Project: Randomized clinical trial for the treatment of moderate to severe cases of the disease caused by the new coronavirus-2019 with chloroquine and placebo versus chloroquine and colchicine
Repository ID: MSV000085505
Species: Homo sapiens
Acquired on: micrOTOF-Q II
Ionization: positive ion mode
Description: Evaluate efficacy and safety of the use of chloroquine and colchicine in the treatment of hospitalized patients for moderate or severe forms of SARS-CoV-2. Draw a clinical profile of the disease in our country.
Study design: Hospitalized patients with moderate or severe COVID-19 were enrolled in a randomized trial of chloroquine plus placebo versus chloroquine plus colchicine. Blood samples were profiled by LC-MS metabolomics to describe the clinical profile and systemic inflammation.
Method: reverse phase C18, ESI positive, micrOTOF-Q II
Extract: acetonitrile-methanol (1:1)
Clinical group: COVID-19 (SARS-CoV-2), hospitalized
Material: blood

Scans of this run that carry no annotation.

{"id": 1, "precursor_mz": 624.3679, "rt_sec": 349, "peak_mz": [103.036, 104.038, 133.083, 279.144, 309.192, 323.167, 367.204, 368.200, 411.208, 455.241, 503.313, 547.327, 559.339, 561.305, 569.319, 570.315, 587.315, 605.334, 606.340, 607.341, 622.363, 624.363], "height": [48, 4, 7, 6, 7, 7, 5, 3, 4, 6, 3, 3, 3, 3, 4, 4, 7, 100, 50, 14, 87, 12]}

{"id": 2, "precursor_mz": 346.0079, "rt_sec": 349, "peak_mz": [97.070, 98.977, 99.087, 108.078, 111.098, 112.098, 120.081, 121.084, 122.091, 136.073, 137.026, 150.086, 151.101, 157.002, 165.024, 180.044, 252.186, 258.030, 302.025, 302.138, 328.108, 344.119], "height": [27, 8, 23, 26, 17, 53, 14, 31, 22, 100, 9, 14, 9, 10, 10, 9, 11, 11, 41, 11, 10, 18]}

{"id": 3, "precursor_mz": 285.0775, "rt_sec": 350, "peak_mz": [115.128, 123.998, 130.066, 134.056, 140.997, 152.022, 165.057, 255.141, 255.956, 256.080, 256.945, 257.074, 258.057, 258.257, 259.075, 285.081], "height": [1, 5, 3, 3, 5, 10, 5, 3, 1, 3, 1, 8, 1, 1, 1, 100]}

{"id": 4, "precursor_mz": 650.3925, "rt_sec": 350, "peak_mz": [117.066, 180.954, 307.079, 309.755, 313.198, 346.016, 369.252, 373.204, 411.315, 426.110, 441.265, 443.014, 494.227, 524.951, 534.395, 563.904, 575.853, 591.347, 605.323, 609.316, 639.361, 650.396], "height": [16, 15, 14, 17, 12, 18, 15, 23, 16, 14, 13, 13, 15, 13, 13, 20, 13, 13, 34, 13, 17, 100]}

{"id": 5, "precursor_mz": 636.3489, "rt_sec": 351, "peak_mz": [103.036, 279.139, 280.150, 282.180, 296.173, 297.149, 306.152, 310.066, 323.166, 324.163, 367.255, 410.242, 450.894, 459.257, 542.283, 542.792, 543.340, 573.312, 574.315, 619.314, 620.329, 636.346], "height": [51, 9, 9, 5, 4, 5, 4, 4, 19, 5, 4, 5, 5, 9, 6, 10, 4, 24, 12, 35, 19, 100]}

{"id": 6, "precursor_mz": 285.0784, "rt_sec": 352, "peak_mz": [91.051, 95.077, 104.043, 123.004, 125.006, 132.959, 138.003, 139.040, 144.063, 164.994, 193.013, 243.046, 256.946, 257.084, 258.065, 269.041, 279.953, 285.077], "height": [6, 3, 2, 3, 5, 3, 4, 4, 3, 2, 1, 2, 2, 4, 3, 3, 2, 100]}

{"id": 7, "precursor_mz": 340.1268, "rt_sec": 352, "peak_mz": [91.051, 95.055, 108.068, 109.116, 296.838, 298.037, 310.914, 322.122, 324.117, 334.122, 338.065, 338.344], "height": [55, 27, 48, 59, 10, 41, 35, 100, 38, 41, 49, 20]}

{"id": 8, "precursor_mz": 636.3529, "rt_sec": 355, "peak_mz": [103.036, 104.043, 115.085, 133.084, 134.082, 147.070, 279.145, 309.186, 323.167, 339.192, 353.204, 367.181, 411.214, 441.255, 455.229, 542.788, 573.309, 574.298, 591.339, 619.315, 620.319, 636.348], "height": [53, 4, 7, 27, 5, 5, 7, 13, 8, 4, 5, 4, 9, 4, 7, 6, 13, 6, 9, 33, 9, 100]}

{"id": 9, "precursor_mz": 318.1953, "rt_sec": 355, "peak_mz": [103.031, 109.110, 117.086, 130.059, 132.840, 133.080, 143.024, 258.863, 283.141, 314.680], "height": [54, 47, 33, 50, 11, 100, 47, 42, 14, 19]}

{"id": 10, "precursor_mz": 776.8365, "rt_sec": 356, "peak_mz": [120.079, 316.150, 333.186, 334.183, 344.131, 382.171, 408.184, 440.106, 467.117, 480.261, 481.247, 488.185, 497.201, 519.017, 612.253, 627.332, 628.307, 684.350, 685.346, 740.299, 741.279, 768.360], "height": [60, 26, 97, 52, 30, 27, 29, 27, 36, 90, 84, 27, 82, 28, 32, 47, 41, 53, 59, 100, 85, 38]}

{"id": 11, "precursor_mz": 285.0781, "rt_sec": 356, "peak_mz": [91.040, 104.063, 116.044, 118.065, 125.011, 126.020, 127.043, 156.003, 205.078, 254.725, 255.065, 255.953, 256.241, 257.093, 257.739, 259.928, 275.858, 285.078], "height": [5, 4, 7, 3, 1, 3, 5, 6, 5, 2, 7, 3, 1, 6, 2, 2, 1, 100]}

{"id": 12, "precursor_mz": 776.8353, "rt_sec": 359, "peak_mz": [115.087, 254.072, 282.111, 285.079, 286.162, 292.059, 299.074, 315.314, 333.181, 337.155, 410.142, 475.187, 480.234, 482.283, 497.204, 567.218, 627.353, 684.348, 687.366, 723.275, 740.253, 742.292], "height": [38, 31, 29, 35, 29, 33, 38, 32, 84, 31, 40, 32, 40, 45, 28, 31, 29, 100, 30, 39, 66, 36]}

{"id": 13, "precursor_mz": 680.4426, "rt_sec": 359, "peak_mz": [265.163, 317.769, 329.132, 341.948, 348.094, 366.193, 371.027, 398.953, 413.923, 421.271, 436.295, 451.001, 460.070, 469.880, 473.779, 578.771, 608.961, 635.386, 636.393, 637.383, 639.327, 680.438], "height": [8, 6, 11, 7, 7, 6, 8, 6, 7, 7, 7, 6, 9, 8, 7, 8, 7, 22, 27, 6, 6, 100]}

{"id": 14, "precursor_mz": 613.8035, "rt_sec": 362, "peak_mz": [101.073, 110.069, 120.082, 127.093, 267.100, 285.129, 295.112, 301.123, 314.129, 320.134, 323.149, 323.653, 329.183, 336.107, 355.228, 399.217, 414.190, 416.219, 531.252, 532.245, 553.734, 567.300], "height": [14, 100, 56, 19, 31, 44, 22, 23, 18, 22, 18, 15, 47, 15, 21, 16, 41, 58, 64, 25, 26, 20]}

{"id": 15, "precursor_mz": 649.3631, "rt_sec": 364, "peak_mz": [103.043, 119.061, 127.116, 133.083, 134.070, 279.137, 323.171, 327.201, 342.884, 353.226, 371.235, 385.229, 441.265, 442.302, 503.304, 512.839, 513.946, 517.310, 529.312, 591.354, 635.383, 636.397], "height": [14, 2, 2, 5, 3, 5, 6, 3, 2, 7, 4, 5, 3, 3, 7, 2, 3, 3, 3, 4, 100, 10]}

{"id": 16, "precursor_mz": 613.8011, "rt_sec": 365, "peak_mz": [99.109, 102.064, 110.071, 267.116, 267.968, 286.116, 314.119, 324.143, 327.238, 329.182, 343.912, 416.215, 417.235, 418.988, 441.217, 442.491, 495.220, 503.388, 531.238, 532.295, 541.765, 602.783], "height": [16, 23, 100, 23, 16, 18, 16, 16, 21, 62, 17, 66, 33, 19, 22, 19, 20, 15, 52, 19, 20, 26]}

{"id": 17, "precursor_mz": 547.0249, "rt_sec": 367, "peak_mz": [95.062, 110.071, 111.068, 141.986, 186.885, 276.148, 281.133, 289.004, 299.153, 310.136, 312.146, 323.178, 332.141, 367.176, 372.145, 416.055, 439.980, 458.031, 474.021, 484.943, 487.967, 540.588], "height": [31, 100, 36, 29, 33, 33, 32, 35, 46, 36, 37, 50, 26, 25, 29, 27, 28, 28, 26, 28, 27, 45]}

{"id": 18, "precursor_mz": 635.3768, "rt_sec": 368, "peak_mz": [102.097, 103.035, 280.164, 293.092, 319.973, 320.105, 325.134, 338.004, 341.165, 353.146, 377.160, 399.210, 415.259, 453.853, 487.781, 496.875, 505.022, 580.903, 591.356, 606.266, 619.285, 633.055], "height": [63, 100, 51, 45, 51, 55, 58, 46, 52, 46, 70, 52, 48, 52, 48, 65, 52, 49, 57, 51, 66, 75]}

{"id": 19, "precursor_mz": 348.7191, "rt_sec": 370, "peak_mz": [89.057, 98.076, 99.950, 100.080, 102.952, 112.092, 115.067, 126.015, 133.087, 177.113, 259.089, 265.173, 280.864, 297.841, 303.025, 304.058, 306.008, 308.023, 309.189, 309.884, 313.029, 339.945], "height": [19, 26, 17, 16, 24, 44, 22, 15, 100, 18, 19, 19, 19, 13, 23, 25, 21, 21, 23, 15, 13, 15]}

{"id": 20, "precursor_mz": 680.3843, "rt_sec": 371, "peak_mz": [103.038, 110.065, 133.083, 279.136, 295.160, 315.115, 328.209, 336.205, 341.360, 355.930, 367.192, 383.224, 415.248, 416.237, 432.931, 499.927, 527.018, 542.867, 572.896, 618.322, 663.344, 664.335], "height": [96, 20, 60, 49, 18, 19, 29, 20, 19, 20, 32, 20, 34, 28, 23, 24, 20, 20, 21, 22, 100, 48]}

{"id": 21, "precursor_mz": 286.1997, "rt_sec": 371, "peak_mz": [91.033, 95.055, 98.993, 105.094, 116.007, 119.065, 123.136, 125.015, 125.102, 127.002, 144.049, 144.974, 241.067, 242.066, 259.069, 270.138, 283.960, 284.128, 286.203], "height": [8, 11, 3, 10, 10, 2, 3, 10, 8, 7, 5, 3, 5, 7, 13, 8, 2, 1, 100]}

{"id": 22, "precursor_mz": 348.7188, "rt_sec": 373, "peak_mz": [89.057, 97.095, 102.971, 103.033, 112.101, 131.072, 132.967, 133.081, 133.861, 148.905, 266.918, 283.833, 290.002, 302.006, 303.011, 304.046, 328.196, 333.964, 338.919, 347.010], "height": [44, 5, 7, 41, 31, 40, 32, 100, 10, 8, 16, 9, 14, 21, 53, 19, 36, 19, 27, 28]}

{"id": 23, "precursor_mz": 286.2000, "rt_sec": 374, "peak_mz": [91.044, 98.994, 100.985, 104.042, 110.004, 117.057, 118.044, 122.908, 125.090, 144.021, 178.039, 193.053, 211.054, 243.775, 255.080, 257.087, 259.760, 260.080, 283.818, 283.946, 286.203], "height": [18, 18, 17, 17, 3, 14, 10, 12, 13, 25, 12, 15, 5, 14, 17, 43, 8, 19, 7, 8, 100]}

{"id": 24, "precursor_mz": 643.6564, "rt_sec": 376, "peak_mz": [110.070, 111.075, 120.079, 167.095, 173.128, 272.164, 305.153, 314.166, 322.177, 340.193, 355.131, 365.183, 383.200, 401.200, 451.220, 476.205, 480.209, 486.302, 514.291, 565.276, 580.283, 581.270], "height": [100, 13, 8, 8, 8, 17, 6, 12, 22, 8, 8, 7, 11, 39, 18, 6, 7, 11, 7, 6, 25, 13]}

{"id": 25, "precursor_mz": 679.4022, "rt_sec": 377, "peak_mz": [103.032, 133.091, 289.023, 307.227, 316.991, 325.021, 327.274, 331.852, 334.851, 346.012, 377.912, 429.864, 459.294, 474.257, 486.474, 496.793, 517.065, 533.450, 633.057, 642.817, 644.995, 666.938], "height": [72, 61, 71, 100, 70, 55, 58, 58, 57, 59, 61, 59, 70, 67, 85, 71, 62, 61, 68, 70, 64, 68]}

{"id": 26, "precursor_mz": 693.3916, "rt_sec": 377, "peak_mz": [103.029, 133.111, 308.124, 309.203, 327.193, 351.217, 353.218, 374.021, 383.220, 434.844, 436.829, 441.261, 442.264, 445.243, 474.106, 485.284, 503.495, 505.946, 636.364, 679.413, 680.410, 693.390], "height": [11, 5, 7, 6, 4, 7, 12, 5, 5, 5, 4, 9, 5, 5, 4, 4, 5, 5, 4, 100, 18, 6]}

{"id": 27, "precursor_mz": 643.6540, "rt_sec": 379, "peak_mz": [95.056, 101.068, 102.054, 110.066, 122.066, 128.103, 173.120, 272.167, 273.161, 277.133, 295.106, 322.176, 330.150, 348.156, 360.147, 401.198, 451.235, 514.955, 571.595, 574.894, 580.267, 608.268], "height": [11, 9, 10, 100, 14, 8, 13, 18, 14, 8, 13, 19, 8, 8, 8, 25, 14, 8, 8, 8, 17, 8]}

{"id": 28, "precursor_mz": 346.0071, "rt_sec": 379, "peak_mz": [95.945, 97.071, 98.077, 99.087, 111.088, 112.101, 113.101, 114.100, 116.992, 121.061, 151.091, 172.025, 200.046, 268.890, 277.145, 286.034, 302.012, 303.023, 303.916, 308.243, 324.910, 330.091], "height": [20, 44, 20, 20, 43, 100, 22, 9, 17, 25, 17, 16, 14, 13, 17, 12, 69, 35, 18, 16, 14, 22]}

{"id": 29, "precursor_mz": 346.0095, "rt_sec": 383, "peak_mz": [97.073, 99.088, 99.976, 111.079, 112.103, 114.870, 122.081, 131.974, 136.059, 146.992, 255.865, 258.024, 259.030, 275.036, 299.058, 300.023, 302.014, 303.015, 317.134, 327.213, 343.037, 344.094], "height": [28, 14, 13, 18, 42, 9, 15, 12, 16, 14, 14, 22, 8, 10, 19, 10, 100, 33, 22, 9, 11, 13]}

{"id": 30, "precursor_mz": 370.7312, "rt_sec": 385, "peak_mz": [101.061, 117.085, 121.031, 134.085, 247.121, 265.963, 283.159, 292.020, 293.148, 312.038, 315.128, 327.176, 327.394, 355.053, 355.271], "height": [21, 24, 22, 100, 22, 25, 73, 28, 21, 14, 7, 18, 14, 24, 22]}
